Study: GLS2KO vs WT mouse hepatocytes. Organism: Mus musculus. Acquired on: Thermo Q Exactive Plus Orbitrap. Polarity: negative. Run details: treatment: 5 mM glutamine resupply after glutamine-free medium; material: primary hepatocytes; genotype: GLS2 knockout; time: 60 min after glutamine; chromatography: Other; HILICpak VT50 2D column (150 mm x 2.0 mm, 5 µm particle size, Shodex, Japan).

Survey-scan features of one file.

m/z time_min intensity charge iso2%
133.0142 23.48 1.2e5 - -
284.9159 23.48 8.0e4 - -
344.8412 23.48 5.0e4 - -
126.7591 23.54 1.2e5 - -
76.0122 23.54 9.1e4 - -
65.0145 23.55 1.5e5 - -
126.7597 23.55 1.5e5 - -
72.9931 23.56 1.4e5 - -
119.0350 23.56 9.0e4 - -
127.6017 23.56 7.9e4 - -
68.0142 23.61 1.0e5 - -
126.7587 23.67 3.6e5 - -
72.9931 23.68 1.3e5 - -
99.0497 23.68 9.9e4 - -
254.9264 23.68 8.1e4 - -
75.0751 23.68 5.9e4 - -
98.8482 23.68 5.6e4 - -
161.0456 23.70 3.2e5 1 -
101.0244 23.70 1.3e5 1 -
126.2132 23.70 7.4e4 - -
126.5564 23.70 5.5e4 - -
127.6023 23.71 7.4e4 - -
126.9517 23.71 6.6e4 - -
98.8487 23.77 5.7e4 - -
126.8848 23.78 5.7e4 - -
126.9244 23.80 5.8e4 - -
126.9250 23.83 6.6e4 - -
224.9031 23.84 8.2e4 - -
72.9931 23.86 9.6e4 - -
126.2136 23.88 8.9e4 - -
126.8586 23.88 6.4e4 - -
127.6023 23.90 8.2e4 - -
126.8857 23.90 6.8e4 - -
91.0037 23.91 3.6e5 - -
108.0204 23.91 1.8e5 - -
65.0144 23.91 1.6e5 - -
68.0142 23.91 1.1e5 - -
128.0352 23.93 2.6e5 - -
127.0518 23.93 1.7e5 - -
72.9931 23.93 1.7e5 - -
126.7596 23.93 1.6e5 - -
126.8847 23.93 1.0e5 - -
274.9549 23.93 5.2e4 - -
71.0138 23.94 1.3e5 - -
126.9252 23.94 1.0e5 - -
126.9245 23.97 7.4e4 - -
126.8579 23.97 7.1e4 - -
252.9731 23.97 6.0e4 - -
289.0178 23.99 2.2e5 1 -
71.0139 23.99 2.1e5 - -
222.9836 23.99 1.8e5 1 -
134.0472 23.99 1.7e5 - -
126.0310 23.99 1.6e5 - -
72.9931 23.99 1.6e5 - -
65.0145 23.99 1.4e5 - -
127.0148 23.99 8.0e4 - -
126.2141 23.99 7.4e4 - -
330.0810 23.99 5.2e4 - -
290.9710 23.99 5.0e4 - -
68.0142 24.00 9.6e4 - -
201.0018 24.00 8.5e4 - -
132.8572 24.01 2.0e5 - -
133.1708 24.01 1.7e5 - -
98.8483 24.01 6.0e4 - -
99.0495 24.01 5.2e4 - -
126.7596 24.03 2.0e5 - -
133.1717 24.03 8.6e4 - -
65.0144 24.07 1.5e5 - -
72.9931 24.07 1.3e5 - -
127.6019 24.07 8.9e4 - -
126.2133 24.07 8.5e4 - -
126.9517 24.09 6.6e4 - -
202.0721 24.10 7.4e4 - -
72.9931 24.12 1.3e5 - -
87.0088 24.12 1.1e5 - -
126.8587 24.12 5.8e4 - -
126.8843 24.16 5.4e4 - -
65.0145 24.17 1.5e5 - -
78.9591 24.19 6.3e4 - -
127.0511 24.20 3.9e5 - -
323.0290 24.22 3.0e5 - -
126.8581 24.22 6.1e4 - -
127.6016 24.22 5.6e4 - -
127.0520 24.23 1.1e5 - -
108.0204 24.28 1.9e5 - -
106.0411 24.29 1.8e5 - -
292.7733 24.29 1.8e5 - -
116.0354 24.29 1.1e5 - -
126.2140 24.29 8.7e4 - -
127.6023 24.29 8.6e4 - -
65.0145 24.30 1.4e5 - -
68.0142 24.35 9.7e4 - -
126.9517 24.36 6.4e4 - -
126.8854 24.38 7.9e4 - -
126.9253 24.44 1.0e5 - -
126.7587 24.45 3.4e5 - -
127.6018 24.45 7.5e4 - -
126.8853 24.47 9.0e4 - -
68.0142 24.48 7.4e4 - -
142.9962 24.49 1.0e5 - -
